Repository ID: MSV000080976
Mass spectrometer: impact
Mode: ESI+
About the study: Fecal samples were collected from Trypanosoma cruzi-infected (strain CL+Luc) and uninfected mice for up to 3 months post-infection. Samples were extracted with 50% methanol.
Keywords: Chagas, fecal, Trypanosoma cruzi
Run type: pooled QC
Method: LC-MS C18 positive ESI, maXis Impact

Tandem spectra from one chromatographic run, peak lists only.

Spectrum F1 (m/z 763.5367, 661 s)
[
'99.0869': 52
'115.0817': 47
'117.0965': 100
'157.1272': 65
'175.1381': 87
'233.1794': 59
'389.2528': 51
'439.2798': 63
'447.2953': 66
'468.3028': 67
'505.3357': 53
'526.3456': 49
'563.3769': 66
'621.4199': 62
'679.4612': 58
'737.5024': 47
'760.1825': 71
'760.5183': 64
]

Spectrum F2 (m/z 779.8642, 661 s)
[
'99.0872': 5
'117.0962': 6
'157.1277': 4
'175.1381': 5
'186.1298': 4
'409.2689': 3
'438.2923': 3
'447.2935': 5
'461.2919': 5
'467.3117': 4
'490.3152': 5
'519.3354': 4
'563.3771': 4
'577.3768': 4
'621.4183': 4
'679.4623': 5
'737.5002': 5
'779.8646': 100
]

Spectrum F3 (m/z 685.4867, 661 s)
[
'117.0972': 59
'175.1376': 48
'380.2499': 47
'389.2534': 74
'409.2699': 68
'438.2911': 67
'438.7929': 38
'447.2951': 100
'467.3111': 72
'467.8143': 40
'496.3327': 67
'505.3366': 88
'525.3530': 43
'563.3759': 85
'621.4193': 90
'679.4611': 94
'680.4659': 36
'682.4636': 67
]

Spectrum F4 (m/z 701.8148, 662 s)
[
'117.0971': 4
'175.1383': 4
'389.2537': 4
'402.2621': 4
'409.2695': 4
'431.2815': 5
'433.2796': 5
'438.2906': 5
'447.2964': 5
'460.3043': 6
'467.3123': 4
'489.3247': 4
'491.3192': 4
'563.3765': 4
'621.4194': 4
'665.4457': 4
'679.4645': 5
'701.8154': 100
]

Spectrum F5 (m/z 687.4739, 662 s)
[
'117.0969': 8
'175.1382': 6
'380.2491': 9
'389.2540': 12
'409.2696': 12
'438.2907': 13
'438.7931': 6
'447.2950': 14
'467.3106': 11
'467.8145': 7
'496.3315': 12
'505.3368': 12
'525.3524': 8
'563.3765': 10
'621.4195': 11
'679.4620': 14
'685.7066': 6
'687.4739': 100
]

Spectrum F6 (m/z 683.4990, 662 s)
[
'117.0969': 67
'175.1379': 57
'233.1792': 38
'380.2487': 55
'389.2534': 73
'409.2704': 78
'438.2910': 89
'438.7909': 41
'447.2937': 100
'467.3108': 82
'467.8143': 38
'496.3321': 72
'505.3364': 84
'525.3523': 42
'563.3780': 86
'621.4178': 89
'679.4615': 93
'680.4651': 44
]

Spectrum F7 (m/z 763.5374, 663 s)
[
'99.0875': 50
'115.0806': 46
'117.0971': 100
'157.1283': 44
'175.1380': 79
'233.1791': 46
'409.2691': 45
'438.2893': 41
'439.2812': 42
'447.2927': 46
'449.2748': 44
'467.3114': 44
'468.3027': 52
'497.3218': 50
'526.3433': 50
'679.4674': 51
'681.4384': 42
'737.4985': 57
]

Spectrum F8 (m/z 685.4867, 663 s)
[
'117.0971': 69
'175.1376': 44
'380.2495': 55
'389.2543': 82
'409.2699': 78
'409.7719': 37
'438.2906': 75
'438.7935': 40
'447.2935': 100
'467.3109': 69
'467.8123': 41
'496.3324': 61
'505.3363': 87
'525.3542': 41
'563.3775': 93
'621.4193': 93
'679.4611': 93
'682.4634': 41
]

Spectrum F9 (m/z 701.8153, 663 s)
[
'117.0972': 5
'175.1377': 4
'389.2537': 4
'402.2608': 4
'431.2820': 5
'433.2795': 4
'438.2881': 4
'447.2940': 5
'460.3036': 5
'467.3090': 4
'489.3262': 5
'491.3201': 4
'505.3344': 4
'563.3792': 4
'621.4191': 4
'665.4447': 3
'679.4594': 4
'701.8148': 100
]

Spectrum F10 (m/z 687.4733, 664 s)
[
'117.0972': 7
'380.2500': 8
'389.2535': 10
'409.2705': 11
'438.2906': 12
'438.7911': 6
'447.2945': 13
'467.3112': 12
'467.8120': 7
'496.3325': 9
'505.3356': 10
'525.3534': 8
'563.3782': 10
'621.4187': 11
'679.4621': 12
'685.7073': 8
'685.9587': 7
'687.4738': 100
]

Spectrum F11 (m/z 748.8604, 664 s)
[
'99.0865': 64
'115.0813': 51
'117.0971': 100
'157.1283': 63
'175.1380': 78
'405.2490': 54
'438.2907': 58
'446.2882': 69
'447.2948': 90
'467.3140': 53
'504.3287': 62
'505.3361': 70
'533.3464': 55
'563.3760': 76
'621.4193': 59
'679.4637': 60
'737.5056': 55
'745.8398': 65
]

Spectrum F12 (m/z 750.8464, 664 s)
[
'117.0966': 6
'175.1375': 5
'389.2533': 5
'409.2686': 5
'417.2666': 5
'438.2892': 6
'446.2868': 6
'447.2938': 7
'467.3118': 5
'475.3079': 7
'504.3289': 5
'505.3360': 6
'533.3486': 5
'563.3763': 5
'621.4199': 6
'679.4619': 7
'737.5023': 6
'750.8474': 100
]
